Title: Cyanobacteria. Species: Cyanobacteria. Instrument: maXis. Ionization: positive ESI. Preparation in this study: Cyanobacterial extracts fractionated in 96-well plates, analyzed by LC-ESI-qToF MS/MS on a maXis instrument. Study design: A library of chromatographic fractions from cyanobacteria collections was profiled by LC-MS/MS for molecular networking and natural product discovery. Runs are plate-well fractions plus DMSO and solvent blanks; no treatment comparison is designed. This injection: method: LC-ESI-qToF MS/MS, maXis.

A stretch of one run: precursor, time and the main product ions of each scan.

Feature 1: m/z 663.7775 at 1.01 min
158.9605 408
200.9536 94
226.9509 393
252.8809 106
253.1056 81
310.9236 96
352.9697 124
362.9240 218
383.1377 485
384.1415 104
416.4521 86
430.9152 255
439.2027 820
440.2021 147
442.2216 84
468.2731 108
479.4915 90
495.2662 999
496.1867 90
496.2677 279
551.3311 263
552.3495 114
600.9379 82
607.3868 495
608.3935 183
609.4077 90
637.6907 104
661.4461 118

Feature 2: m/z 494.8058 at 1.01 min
90.9749 142
158.9618 191
177.9777 94
220.8636 102
220.9339 267
224.9513 120
226.9502 999
227.0812 109
241.0401 132
242.2464 107
243.2877 102
254.2750 114
256.2810 120
288.9200 488
289.9236 173
292.9127 125
296.9414 117
350.1231 99
362.9302 193
384.8939 99
424.8947 97
428.7145 104
430.8554 99
430.9040 130
446.8570 140
456.3158 147
492.8902 94
493.2472 127

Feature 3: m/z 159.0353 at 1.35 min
97.9659 96
97.9940 999
98.9933 207
99.9925 45
101.0052 74
106.9976 680
107.9970 197
115.9614 50
116.0035 902
116.9739 63
116.9997 135
119.0239 84
125.0120 79
128.0163 79
129.9943 67
134.9401 50
137.0001 383
137.9956 214
138.9610 55
138.9966 68
139.0716 58
140.9941 80
141.9586 55
145.0165 58
146.0046 386
147.0058 138
148.0029 68
156.9977 46

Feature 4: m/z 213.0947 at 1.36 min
97.9922 165
103.9926 58
106.9971 161
116.0031 130
120.9990 52
134.9738 42
135.0164 45
137.0004 999
137.9944 54
139.0036 55
145.9597 54
146.0069 481
147.0049 77
153.9633 51
156.0119 81
166.9666 45
176.0065 318
177.0079 144
194.9514 48
198.0502 57
211.1665 53

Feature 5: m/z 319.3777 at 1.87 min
97.0237 63
116.9653 52
118.9848 57
149.9384 73
162.9730 999
163.9715 55
166.9642 57
178.9389 55
180.8953 57
180.9810 252
181.9861 55
182.9106 68
185.9723 66
194.9512 57
198.9667 76
204.0110 57
205.0439 63
217.0123 68
221.9824 60
239.9226 65
240.0613 80
240.9868 950
242.9827 52
244.9848 68
258.9965 196
299.1014 66

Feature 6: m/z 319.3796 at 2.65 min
63.9077 88
122.0562 70
133.1158 92
134.9772 70
152.9406 69
153.1153 87
160.1272 67
162.9240 74
162.9709 999
163.9743 79
166.9641 90
180.9818 243
182.9729 78
183.9566 87
204.0028 63
240.9862 505
241.9845 60
242.9794 148
258.1573 90
259.0042 83
260.0406 79
285.8990 94
304.0084 67
317.2108 78
317.2567 88

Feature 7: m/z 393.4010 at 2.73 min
78.0764 575
167.0333 547
195.0957 547
209.1069 616
216.0694 670
218.0247 575
236.9331 725
237.1139 561
239.0050 588
246.0888 999
263.1263 588
264.9920 520
273.9808 575
295.0545 616
311.0352 534
313.1266 643
314.9395 698
315.9462 561
326.0381 903
326.1352 588
330.1938 575
340.1860 684
345.1955 698
354.9080 520
357.1418 547
378.0339 602
391.1623 616
391.2036 520

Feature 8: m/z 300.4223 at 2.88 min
125.0017 644
142.0250 577
147.0271 954
151.0296 577
162.0897 533
162.9720 544
173.0083 888
178.0937 566
201.0034 999
203.0347 555
210.1240 555
211.0683 566
219.9683 577
220.1026 977
224.1222 610
224.9093 511
238.1169 522
240.9845 832
242.0634 566
244.7207 644
253.1116 566
260.1688 522
264.7267 566
270.1538 577
273.1024 666
280.0114 577
281.1213 899
285.2062 633

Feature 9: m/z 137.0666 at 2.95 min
65.9905 73
88.9629 56
89.9754 48
91.0563 72
94.9030 65
95.9916 72
97.9923 381
98.9895 64
105.9741 53
106.9980 999
107.9942 69
108.0757 51
110.0623 48
111.1022 46
116.0033 783
116.9678 74
117.0114 60
117.9992 53
121.0359 55
121.0712 31
121.0862 103
122.0559 53
123.0636 49
123.0802 61
125.0084 64
125.9890 51
134.9779 87
135.1064 59

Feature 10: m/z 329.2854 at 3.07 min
113.0235 285
121.0690 138
122.0650 150
141.8616 164
144.9951 167
147.0320 639
155.0679 265
156.0171 135
163.0511 153
168.0794 135
169.0831 138
171.0322 265
178.9819 144
184.9538 178
191.0348 141
198.1120 144
199.0247 999
200.0279 187
201.0190 173
204.9390 170
207.1003 190
217.0301 161
217.0727 173
219.0626 213
245.0656 268
253.1246 138
301.1320 331
327.1887 213

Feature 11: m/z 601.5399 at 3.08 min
169.0455 264
173.0792 415
190.9743 270
206.1628 377
213.0679 446
218.1104 301
236.1655 283
241.0927 283
272.0056 301
277.1435 358
286.1448 295
297.1451 314
299.1743 314
317.0510 270
325.0265 270
349.0294 289
363.1807 339
385.1425 685
399.1748 295
411.1632 999
418.8961 283
423.2567 301
488.2967 446
506.2095 320
507.1232 251
520.2341 264
521.2336 509
599.5587 415

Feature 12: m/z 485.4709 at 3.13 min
99.9899 482
100.1233 491
147.1132 350
153.0561 359
162.0843 368
209.1416 543
213.1459 342
229.1605 394
239.1221 368
261.1003 359
284.0948 438
285.1288 421
288.1235 377
313.0881 491
331.9282 368
333.9469 342
387.6699 403
393.8515 377
406.2175 350
408.2533 421
412.2797 368
413.2695 999
422.6954 342
426.2948 350
444.9866 386
450.2234 394
470.2841 771
471.3021 447

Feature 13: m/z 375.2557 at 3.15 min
107.0442 52
135.0558 52
154.0832 45
155.0667 50
173.0949 53
183.1053 47
190.9767 165
191.1310 43
192.9791 71
201.9731 46
211.0829 50
216.0026 46
217.9634 51
220.9257 67
242.9755 157
244.0894 72
244.9745 115
267.0598 43
289.0197 49
297.1011 80
298.1976 50
299.1158 48
314.2127 44
328.0504 55
352.1216 50
373.0745 999
373.1638 63
373.2211 196

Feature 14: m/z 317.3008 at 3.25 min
116.9774 59
139.0342 63
140.1156 62
146.9182 63
149.0701 72
157.0127 66
162.9719 999
163.1349 70
163.9780 90
164.9698 68
167.9838 70
168.0225 69
170.1104 58
178.0859 59
180.9808 175
181.9852 77
198.9979 61
211.1118 68
226.1406 66
231.1013 65
240.9855 899
258.9948 91
270.9825 68
273.1684 62
298.1288 94
299.2013 62
310.9445 65
315.2248 315

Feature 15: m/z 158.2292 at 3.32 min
76.9799 56
90.9864 70
97.9933 932
98.0655 55
98.9933 61
99.9918 69
102.0924 116
106.9352 57
106.9981 999
107.9969 260
109.0173 66
111.0292 77
113.9605 64
115.0549 57
116.0040 915
117.0012 131
117.9974 66
124.0250 70
133.9713 56
134.9817 56
135.0837 71
137.0011 361
137.9952 95
138.9956 79
142.9611 62
146.0066 685
146.0778 97
146.9983 131

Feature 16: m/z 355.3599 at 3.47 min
111.0394 636
140.0400 799
151.0466 799
153.0462 763
157.1024 890
172.0073 781
191.1060 836
212.8962 817
220.9343 890
229.0641 708
230.8957 654
232.1643 944
237.1631 727
244.8825 781
247.1357 636
271.7263 836
272.9807 672
276.0863 890
278.0470 708
288.9194 654
292.0853 999
299.1532 927
315.1017 890
335.2608 654
337.1705 781
341.2110 654
353.1075 708
353.1537 817

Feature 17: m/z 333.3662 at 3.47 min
108.0924 57
111.0410 56
119.0823 87
123.0406 59
133.0995 66
135.0441 63
139.0355 97
144.0930 59
145.0940 66
147.1151 97
154.0585 55
155.0686 91
161.0912 100
161.1295 257
178.9683 62
180.9623 59
189.0927 63
192.1554 64
196.0976 70
199.1549 58
203.1396 64
257.9760 101
259.1491 86
271.9789 64
275.9845 58
315.1925 999
316.1956 124
331.2081 61

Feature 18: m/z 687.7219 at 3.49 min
232.0464 63
232.9293 79
287.1183 51
303.9113 62
307.1982 54
325.0480 55
327.1212 66
335.0427 54
347.0211 54
352.1552 66
355.1877 999
355.7076 52
356.1870 317
357.1927 70
364.9232 51
372.9491 59
379.2582 56
395.2012 54
402.2656 52
431.0413 77
468.2515 56
488.9400 52
562.9838 62
575.7602 63
612.8492 66
642.4326 52
667.0484 55
685.3338 120

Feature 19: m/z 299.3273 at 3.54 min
117.0868 569
131.0917 523
137.1331 616
157.0974 569
161.9399 523
162.9682 941
179.9619 546
193.1524 535
197.0266 674
219.0072 546
220.9313 999
221.0822 500
223.1253 639
223.9375 535
235.0290 523
240.0187 488
240.9863 836
257.2460 604
257.9749 535
258.2881 465
263.1168 697
275.2571 465
276.0962 604
280.0946 639
281.1078 477
282.2667 465
297.1810 488
297.2509 744

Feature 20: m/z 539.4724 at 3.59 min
171.1343 711
186.1381 796
199.1494 745
205.1182 677
219.8237 677
230.1617 880
240.0862 745
278.2330 745
285.1087 677
291.1680 779
296.1633 796
340.1241 745
393.8413 779
404.8874 779
417.1414 846
418.3748 948
421.9677 779
432.9681 728
456.9616 796
458.1405 813
461.3061 863
470.2079 728
507.4929 999
519.4789 694
525.3000 863
528.4697 897
528.9818 762
529.4994 779

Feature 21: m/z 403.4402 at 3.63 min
93.0649 475
125.0931 455
140.0803 416
165.1310 583
171.1397 455
179.1070 435
221.1535 485
245.0790 445
247.9532 445
248.0848 425
259.1078 416
274.7724 425
280.9315 455
290.9001 485
293.9966 514
299.1639 455
304.1368 465
323.1137 505
324.1584 999
325.2166 445
328.0395 485
328.1404 425
359.9193 435
365.1399 554
366.1444 416
378.0192 416
392.1850 416
401.0493 425

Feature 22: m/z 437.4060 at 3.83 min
107.9641 500
125.0617 457
141.0709 414
186.9206 520
192.9395 446
195.0596 510
206.9288 436
220.9277 414
221.0022 404
235.1418 457
239.8857 552
246.9449 468
256.1468 468
265.1735 404
281.1231 468
282.1763 489
288.0761 457
300.9143 500
303.2278 584
312.9191 457
321.1418 393
358.2032 383
358.8927 468
394.4217 457
395.6873 436
401.2120 436
412.0209 446
435.2674 999

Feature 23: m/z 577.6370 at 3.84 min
146.0726 637
177.1283 793
203.0175 672
243.9367 603
265.1022 689
328.8323 603
341.1300 775
351.0166 672
365.2610 861
422.8794 775
441.1750 620
450.8188 724
453.1688 999
496.9973 620
499.1674 637
500.3876 810
518.1732 655
529.2473 655
575.3964 965
576.0935 620

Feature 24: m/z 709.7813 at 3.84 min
135.0533 162
136.9677 194
226.9459 171
237.1048 203
252.9753 180
322.9057 162
331.2614 221
399.1819 176
407.0922 171
416.8006 167
433.2079 158
437.1910 999
438.1922 279
486.8515 176
504.8664 162
513.3201 167
527.9937 176
542.9901 221
562.4731 185
569.2558 194
574.7332 171
588.1046 180
606.0106 212
617.9372 185
632.1494 167
635.3802 176
676.1174 176
689.3176 221

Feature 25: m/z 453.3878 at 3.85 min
193.0141 647
195.1207 577
215.1433 619
263.0618 999
314.1592 493
348.1705 535
356.1273 647
356.2137 535
365.1848 690
368.2064 591
373.6634 830
373.9366 493
395.2242 506
400.0609 633
403.3071 675
414.0508 563

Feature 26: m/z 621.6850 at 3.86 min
123.0803 464
134.9770 595
156.1013 583
187.1568 440
218.1481 428
223.0895 464
249.9242 547
266.9520 500
273.0594 559
294.0506 452
300.0760 524
331.1636 440
332.8749 619
338.1377 619
379.0250 500
397.1247 440
399.0070 607
405.1918 547
420.9788 595
437.1874 999
438.1923 488
441.2293 547
463.2434 571
464.2721 511
504.1288 440
515.1655 488
525.0943 583
604.8648 488

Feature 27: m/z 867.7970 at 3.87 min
140.0682 34
373.1943 34
437.1901 86
453.1656 999
454.1690 254
454.2314 32
455.1656 118
456.1736 67
457.1699 39
578.8475 31
795.8490 34
809.3779 31
810.4821 32

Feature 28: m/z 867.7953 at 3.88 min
158.9582 47
437.1876 131
438.1916 46
453.0605 31
453.1649 999
454.1684 205
455.1650 108
456.1736 31

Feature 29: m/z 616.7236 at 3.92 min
160.9967 562
185.1500 462
226.9578 437
269.1411 487
285.0816 524
345.1807 462
356.8674 537
398.8321 637
410.8181 450
424.1036 437
432.8600 487
437.1931 999
459.1756 699
479.8870 450
512.2881 450
521.9348 662
533.3427 524
542.1649 487
599.3964 787
614.3661 462

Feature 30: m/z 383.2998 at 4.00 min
106.9824 119
116.9685 137
136.1102 101
149.0773 101
171.0797 106
186.1571 99
192.1661 112
205.1339 99
206.1540 103
208.1657 117
217.1357 110
228.7903 103
231.1469 101
236.1011 99
242.9962 106
246.1890 103
267.0066 157
267.0791 101
268.9815 182
273.2012 121
299.0054 103
308.9768 106
309.1540 121
320.9211 141
344.1431 115
355.1184 238
381.1137 999
381.2579 121

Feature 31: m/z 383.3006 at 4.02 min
120.8894 67
121.0776 76
140.1556 69
150.0892 66
150.9562 67
152.1074 81
176.1010 84
199.0371 69
205.1639 70
216.1340 67
230.8928 96
231.1408 69
232.1631 70
232.1917 79
241.0429 73
244.0550 87
262.1818 70
293.2053 70
305.1507 76
307.9377 76
334.9186 81
340.0507 84
341.0788 129
355.1201 81
362.1159 88
380.2466 75
381.1160 999
381.2712 144

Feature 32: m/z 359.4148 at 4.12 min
91.0527 963
116.9664 999
130.0801 714
134.0749 981
134.8963 874
140.1391 856
161.0980 660
165.1232 625
169.0843 856
169.9444 731
189.1309 803
205.9828 749
220.9371 874
223.9884 660
226.9402 625
231.0654 678
240.9783 625
246.0455 696
253.0580 642
256.2300 625
261.0790 678
270.0891 749
279.0336 642
279.9958 749
289.9303 642
299.1949 749
310.9200 678
347.0434 696

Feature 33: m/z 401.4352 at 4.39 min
89.0513 612
95.9918 674
121.0667 662
125.0952 487
134.9957 999
158.0191 624
191.1034 500
192.9508 612
199.0596 449
200.0462 550
261.9757 650
262.0788 525
262.1400 612
264.8888 512
268.8739 600
272.1235 537
272.9152 462
276.0634 600
276.9071 449
302.1412 449
323.1064 562
323.9403 824
327.3010 487
327.9384 525
341.2407 487
347.2545 550
364.1025 462
385.2567 587

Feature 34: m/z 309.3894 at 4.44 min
113.0972 377
132.9595 295
139.0855 418
145.1002 344
152.9427 671
158.9205 303
199.1238 393
207.0976 540
223.0894 573
225.0851 287
230.9550 377
234.1207 483
235.1325 319
238.0584 303
243.9366 524
247.1230 360
249.0359 352
268.0193 426
275.7093 450
278.1795 377
284.7590 328
288.9344 328
289.2376 999
292.9255 385
298.8708 377
307.2602 311
307.2951 360

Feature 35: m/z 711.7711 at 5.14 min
147.1112 463
185.9835 487
213.1259 487
226.9474 999
235.1286 536
273.1586 633
279.0802 560
303.1452 511
310.8533 731
318.9887 597
332.1897 500
424.1535 487
428.2868 572
442.9119 500
484.7997 536
503.8528 511
561.2571 804
576.8301 511
583.0402 500
585.3149 548
589.8197 536
591.0236 524
610.9148 645
640.8851 487
641.2479 609
654.4000 536
679.4597 500
697.4661 536

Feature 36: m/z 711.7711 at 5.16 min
171.1213 437
229.0853 386
278.1254 386
278.2064 428
306.8213 395
316.2043 445
331.1530 336
366.9168 353
367.1879 378
372.1920 344
384.8466 420
391.2090 999
391.2512 395
428.2846 361
504.2978 739
514.2901 420
516.2684 336
543.7650 344
579.4557 411
604.0875 361
612.2969 336
636.5146 378
645.2188 428
664.7885 336
667.1014 336
681.0679 353
704.1921 395
709.2119 336

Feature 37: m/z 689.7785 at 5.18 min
100.1132 52
124.9548 57
151.0540 66
180.1366 200
181.1415 58
208.1311 617
209.1361 91
224.1622 92
266.1076 52
269.1773 52
321.2561 56
322.2162 57
323.2171 57
324.2231 53
338.1782 69
354.8896 62
414.2253 68
445.0455 55
447.2562 53
560.1823 57
560.5403 52
561.4012 999
561.5077 55
562.4026 325
563.4117 261
576.3756 66
645.3755 53
687.2352 60

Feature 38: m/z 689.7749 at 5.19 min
100.1103 59
180.1362 80
208.1317 478
209.1351 85
224.1564 84
226.9459 32
321.2144 122
322.2217 45
332.1711 37
389.1600 32
434.3058 62
445.1460 31
530.9377 31
552.4666 36
561.4003 999
562.4019 178
563.4040 59

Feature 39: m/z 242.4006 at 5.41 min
48.9979 177
116.9673 238
135.0508 198
144.0809 228
154.9795 223
162.9727 999
165.0972 223
166.9688 319
167.9963 228
173.9777 203
174.0249 238
179.0958 177
180.0958 248
180.1198 208
180.9860 208
181.0918 284
189.1303 238
202.9464 238
224.1396 233
224.9924 177
227.1015 183
233.1139 203
240.1289 264

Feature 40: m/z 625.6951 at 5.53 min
146.1208 584
206.1083 610
226.9490 999
235.1328 558
242.2802 480
288.9145 597
318.2532 623
323.1849 597
336.2488 493
336.2928 597
336.3329 610
350.9050 467
356.8941 545
398.1175 519
408.8125 584
438.1422 623
451.1444 493
476.1418 545
492.8940 545
513.3068 649
520.5814 623
528.7715 558
534.7824 545
563.7814 467
563.8334 493
564.8118 506
570.1158 779
623.2977 506

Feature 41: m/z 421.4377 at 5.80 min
149.1794 605
166.1168 577
170.0170 563
220.9346 703
226.0853 633
235.1788 689
237.9147 605
246.1018 549
257.1053 689
283.2105 760
283.8940 647
287.0677 591
288.9200 999
295.1987 563
299.9560 661
320.1768 549
321.0069 647
321.1411 830
332.1934 633
339.9813 577
343.0627 619
350.8951 886
351.2857 633
363.1806 577
381.1243 689
383.0730 788
402.2177 633
419.2544 605

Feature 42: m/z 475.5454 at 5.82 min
258.9153 881
288.9279 486
312.9086 460
318.1989 999
318.8533 552
346.8539 512
355.0057 460
401.2161 618
434.1404 591
443.2859 539
451.1147 500
473.2681 434
473.3497 578

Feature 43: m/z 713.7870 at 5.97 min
120.9899 168
195.1374 142
203.0373 126
275.1447 135
333.1726 126
347.2281 142
365.1468 187
371.0985 139
388.2458 129
392.3142 148
393.2804 142
393.3277 129
394.3338 280
395.3429 126
397.2848 135
401.1920 145
458.2082 155
464.9454 132
476.8189 135
501.2945 219
514.2949 129
584.3249 155
598.3476 267
599.3456 232
599.5522 126
670.8966 135
709.0258 129
711.4279 999

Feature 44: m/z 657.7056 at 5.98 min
133.9848 53
137.0465 53
144.0762 42
195.0980 46
204.1161 46
213.1197 50
214.9857 50
218.0981 42
224.1046 44
225.0702 46
225.8739 48
226.0820 623
227.0849 126
240.1019 48
241.1036 136
242.1142 50
243.9491 42
291.2254 54
338.1734 47
340.1861 999
341.1878 257
342.1838 60
366.1398 54
372.1687 50
410.1368 50
560.8414 45
584.1158 52
592.1163 51

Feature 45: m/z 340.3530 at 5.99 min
109.0107 35
195.0931 39
224.1022 90
226.0823 999
227.0856 131
241.1054 137
280.1663 60

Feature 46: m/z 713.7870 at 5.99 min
90.9730 94
192.1389 96
206.1111 102
211.1434 82
226.0806 86
232.9382 94
248.1315 100
252.1186 82
275.1317 82
280.1213 104
373.2024 96
391.2209 117
392.3107 82
393.2447 80
394.3277 999
394.4294 100
395.3285 352
418.2686 80
487.2735 94
487.3231 94
503.1112 86
516.3725 100
599.3462 145
619.8434 88
639.9279 98
668.4206 104
695.4395 98
711.4249 424

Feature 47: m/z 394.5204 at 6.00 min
153.0709 322
157.0999 269
189.0432 388
209.1129 230
209.9943 309
212.9079 283
225.1093 381
260.9236 296
281.1847 263
291.2766 263
294.9318 296
295.1950 256
301.9267 289
302.1203 302
333.1657 276
369.1886 237
376.1603 309
379.2927 243
392.3098 999

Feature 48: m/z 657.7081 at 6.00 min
105.0749 57
108.0056 52
109.0129 47
137.0413 99
216.9480 52
226.0477 51
226.0807 487
226.9610 49
226.9910 59
227.0810 91
228.0895 59
228.9468 51
233.2115 46
241.0954 100
241.1294 52
265.1348 51
337.1103 63
340.1204 64
340.1872 999
341.1888 284
342.1959 44
381.2056 58
399.2538 48
456.9233 53
511.1768 48
533.0170 53
570.3439 51
650.7499 51

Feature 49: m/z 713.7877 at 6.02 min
283.1770 121
317.2158 119
320.2052 141
342.8452 97
369.8965 99
390.2682 128
391.2145 310
394.3288 999
395.3288 234
396.3253 94
402.8564 99
430.3011 310
465.1479 99
495.2917 99
504.2953 330
514.2790 180
541.5962 128
541.8509 106
544.1135 126
584.3347 139
598.2288 101
599.2902 101
611.4214 135
619.9578 103
631.7252 99
632.3954 101
639.1032 119
711.4311 371

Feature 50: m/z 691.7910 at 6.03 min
100.1055 50
182.1505 111
183.1571 62
195.1210 54
210.1474 619
211.1523 78
226.9492 51
256.1449 65
258.1350 43
288.9249 64
289.9336 45
324.2269 60
340.1977 46
356.9019 47
363.9279 53
394.3309 61
454.7995 46
484.9925 55
496.9049 44
521.2994 44
562.1013 53
563.4158 999
563.5049 55
564.4173 377
565.4200 170
566.4402 55
587.0010 47
635.8126 47

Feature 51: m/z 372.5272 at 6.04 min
109.0982 164
111.1154 101
123.1164 124
125.1314 164
139.1454 115
141.1278 105
151.1153 126
155.1434 115
158.9284 99
193.1596 222
209.2454 115
212.1944 103
217.1934 107
223.2356 124
245.2254 107
253.2574 101
263.2320 99
283.0197 115
319.2976 613
320.3031 160
336.3244 409
337.3079 659
338.3159 143
354.2406 109
354.3345 999
355.3291 399
370.2104 105
370.2755 103
